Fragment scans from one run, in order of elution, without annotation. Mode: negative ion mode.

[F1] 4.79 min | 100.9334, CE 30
73.029=1 100.933=100

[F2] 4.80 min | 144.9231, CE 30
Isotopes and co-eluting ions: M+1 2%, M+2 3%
100.933=100 101.933=2 144.923=2

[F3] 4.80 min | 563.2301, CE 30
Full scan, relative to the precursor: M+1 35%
99.925=3 100.933=100 101.933=2 113.024=2 116.928=5 483.220=4 501.230=24 519.241=18 563.225=18

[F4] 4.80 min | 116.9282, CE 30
73.029=1 99.926=1 116.928=100

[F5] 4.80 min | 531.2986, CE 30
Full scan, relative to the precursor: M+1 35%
59.034=4 463.303=1 485.290=1 531.297=100

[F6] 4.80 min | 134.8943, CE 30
134.868=2 134.894=100 134.921=1

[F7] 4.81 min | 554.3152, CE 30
124.007=12 147.045=8 164.071=100 406.297=6 418.292=6 518.348=19

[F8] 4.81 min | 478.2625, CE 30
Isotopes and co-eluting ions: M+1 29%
73.029=1 78.959=1 152.996=1 171.006=1 478.259=100

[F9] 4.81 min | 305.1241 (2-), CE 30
96.960=3 259.039=1 305.124=100 513.288=2 514.288=1

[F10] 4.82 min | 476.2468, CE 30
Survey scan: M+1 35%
52.914=1 52.917=4 408.282=1 476.245=100

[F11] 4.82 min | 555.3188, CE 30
124.007=29 147.045=9 164.071=100 165.075=21 407.301=6 447.199=5 463.184=12 498.289=6 509.202=25 518.347=15 519.352=38

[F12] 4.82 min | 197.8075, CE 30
160.842=26 162.839=61 197.808=100

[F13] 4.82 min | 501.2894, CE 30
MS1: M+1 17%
297.118=8 298.116=1 439.282=2 457.299=1 463.299=1 501.290=100

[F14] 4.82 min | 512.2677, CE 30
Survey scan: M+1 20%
56.920=4 80.965=1 96.960=2 116.928=1 283.262=2 284.267=2 466.322=1 512.268=100

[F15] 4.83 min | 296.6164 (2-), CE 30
96.960=34 134.894=6 296.616=88 298.117=100 496.272=10 497.276=26 498.273=8

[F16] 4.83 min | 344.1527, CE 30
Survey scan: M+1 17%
75.009=1 79.957=1 124.007=1 134.895=1 136.892=1 306.750=1 308.746=1 344.153=100

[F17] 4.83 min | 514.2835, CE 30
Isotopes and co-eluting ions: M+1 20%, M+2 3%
513.282=1 514.080=1 514.282=100 514.443=1 514.483=1

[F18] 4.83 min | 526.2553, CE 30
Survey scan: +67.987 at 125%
78.959=4 96.960=100 97.959=2 98.956=2 152.996=22 153.999=3 154.999=3 390.299=4 438.271=5 439.273=5

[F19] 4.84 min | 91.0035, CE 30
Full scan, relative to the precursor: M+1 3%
44.998=100

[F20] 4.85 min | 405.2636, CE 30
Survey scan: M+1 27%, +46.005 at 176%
361.273=1 405.263=100

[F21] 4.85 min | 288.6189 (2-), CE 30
96.960=3 288.619=100 480.278=3 481.281=1

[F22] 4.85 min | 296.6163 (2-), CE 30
96.960=32 134.895=5 243.115=4 296.616=63 298.117=100 496.271=10 497.276=25 498.278=8

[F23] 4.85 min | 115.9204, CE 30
99.926=6 115.920=100

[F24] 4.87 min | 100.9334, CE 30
73.029=1 100.933=100

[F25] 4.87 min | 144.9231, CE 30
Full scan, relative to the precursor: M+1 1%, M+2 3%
100.933=100 101.934=2

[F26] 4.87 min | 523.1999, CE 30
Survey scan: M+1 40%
78.959=3 96.960=9 116.928=100 152.996=23 437.266=10

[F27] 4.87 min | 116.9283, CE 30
73.029=1 99.926=2 116.928=100

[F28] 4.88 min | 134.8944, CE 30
134.868=2 134.894=100 134.922=1

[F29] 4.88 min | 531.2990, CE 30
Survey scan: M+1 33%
59.034=4 531.298=100

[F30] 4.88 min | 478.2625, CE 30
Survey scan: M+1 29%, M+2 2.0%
152.996=1 478.260=100

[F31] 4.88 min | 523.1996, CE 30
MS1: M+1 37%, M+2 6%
78.959=12 96.960=5 116.928=13 117.928=5 152.995=100 171.006=4 437.266=48

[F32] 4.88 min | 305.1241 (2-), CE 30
96.960=3 227.308=1 305.124=100 513.288=1 514.291=1

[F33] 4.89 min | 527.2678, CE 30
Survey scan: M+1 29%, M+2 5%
78.986=2 96.960=9 98.956=3 98.964=1 116.928=4 117.928=2 118.927=1 152.996=2 155.000=1 439.273=1 491.201=2 527.266=100

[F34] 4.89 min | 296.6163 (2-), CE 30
96.960=36 296.616=70 298.117=100 496.273=11 497.275=28 498.275=10

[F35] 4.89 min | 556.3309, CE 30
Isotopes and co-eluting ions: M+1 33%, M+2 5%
124.008=1 448.218=1 464.202=2 465.196=1 510.207=1 511.201=1 556.328=100

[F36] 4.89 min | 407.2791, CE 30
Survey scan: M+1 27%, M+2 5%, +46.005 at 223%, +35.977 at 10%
407.136=1 407.166=1 407.278=100 407.392=1 407.420=1

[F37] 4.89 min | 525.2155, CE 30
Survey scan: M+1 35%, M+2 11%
78.959=6 96.960=24 116.928=100 152.996=46 153.999=2 437.266=14 438.270=9

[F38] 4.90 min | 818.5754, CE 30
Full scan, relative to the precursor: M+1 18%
407.279=56 408.282=100 409.284=79 410.288=21

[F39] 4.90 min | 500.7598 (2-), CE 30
296.616=100 297.118=26 297.616=2

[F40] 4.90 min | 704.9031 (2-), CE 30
295.608=4 296.110=2 296.616=100 297.118=22 297.616=2

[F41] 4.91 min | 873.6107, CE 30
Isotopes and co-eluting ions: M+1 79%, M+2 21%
465.318=100 466.323=6

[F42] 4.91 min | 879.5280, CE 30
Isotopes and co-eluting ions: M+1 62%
471.240=100 471.310=8 472.244=5

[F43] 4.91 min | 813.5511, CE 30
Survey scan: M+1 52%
405.263=96 406.267=4 407.279=100 408.283=4

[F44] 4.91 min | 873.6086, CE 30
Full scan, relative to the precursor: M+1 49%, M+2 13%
465.320=100 466.324=6

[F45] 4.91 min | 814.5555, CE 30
407.278=100

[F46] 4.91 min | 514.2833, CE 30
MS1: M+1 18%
513.284=2 514.080=1 514.283=100 514.484=1

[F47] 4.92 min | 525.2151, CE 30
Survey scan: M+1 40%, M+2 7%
78.959=3 78.986=3 80.965=2 96.960=37 98.956=7 98.963=2 99.925=2 116.928=100 117.928=55 118.925=29 119.035=4 152.996=18 153.999=3 155.000=5 438.266=3 439.272=6 490.206=4 491.204=18

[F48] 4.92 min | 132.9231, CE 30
100.933=23 115.920=100 116.920=3 132.923=40

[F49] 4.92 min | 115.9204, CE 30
99.926=4 115.920=100

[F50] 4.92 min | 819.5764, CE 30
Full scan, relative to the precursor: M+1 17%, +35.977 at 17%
407.279=38 408.283=88 409.285=100 410.288=59 411.291=13

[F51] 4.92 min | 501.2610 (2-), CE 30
296.616=100 297.118=32 297.616=12 465.321=6

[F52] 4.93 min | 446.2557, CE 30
50.999=5 61.988=8 156.898=7 258.876=6 407.277=12 408.283=100

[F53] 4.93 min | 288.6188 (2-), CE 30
96.960=3 288.619=100 480.278=3 481.284=1

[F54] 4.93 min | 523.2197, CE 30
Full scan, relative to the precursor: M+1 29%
78.959=10 80.965=3 96.960=17 114.934=83 115.040=3 116.928=25 126.981=2 149.915=2 152.996=100 171.007=6 289.122=5 295.265=7 297.116=2 314.161=6 318.141=23 387.859=3 407.279=5 408.282=4 416.023=2 437.266=43 443.206=3 443.301=4

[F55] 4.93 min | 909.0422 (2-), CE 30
295.609=6 296.107=2 296.616=100 297.118=20 297.617=2 465.323=3 478.257=2 498.288=4 499.176=6 499.291=12 500.179=7 500.289=15 501.172=14 501.299=13

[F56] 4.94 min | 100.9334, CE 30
99.926=1 100.933=100 101.024=1

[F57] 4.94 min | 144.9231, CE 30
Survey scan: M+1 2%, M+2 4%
100.933=100

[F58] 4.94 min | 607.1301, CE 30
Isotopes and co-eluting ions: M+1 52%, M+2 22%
113.024=3 200.858=100 201.859=4 216.854=2 431.316=3

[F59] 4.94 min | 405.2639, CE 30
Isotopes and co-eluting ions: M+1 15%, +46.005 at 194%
361.273=1 405.263=100

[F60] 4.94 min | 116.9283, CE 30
73.029=1 99.926=1 116.928=100

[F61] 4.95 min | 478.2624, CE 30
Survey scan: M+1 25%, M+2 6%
152.995=1 478.261=100

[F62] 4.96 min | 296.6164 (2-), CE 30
96.960=3 296.616=100 496.273=3 497.277=1

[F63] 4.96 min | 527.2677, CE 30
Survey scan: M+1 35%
96.960=2 152.996=1 527.266=100

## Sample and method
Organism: Mus musculus
Instrument: Thermo Orbitrap Exploris 120
This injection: extract: 80% methanol-water; strain: C57BL/6J; dose: 0 mg/kg; time: 8 weeks; material: ileal contents; treatment: saline control (gavage)
Title: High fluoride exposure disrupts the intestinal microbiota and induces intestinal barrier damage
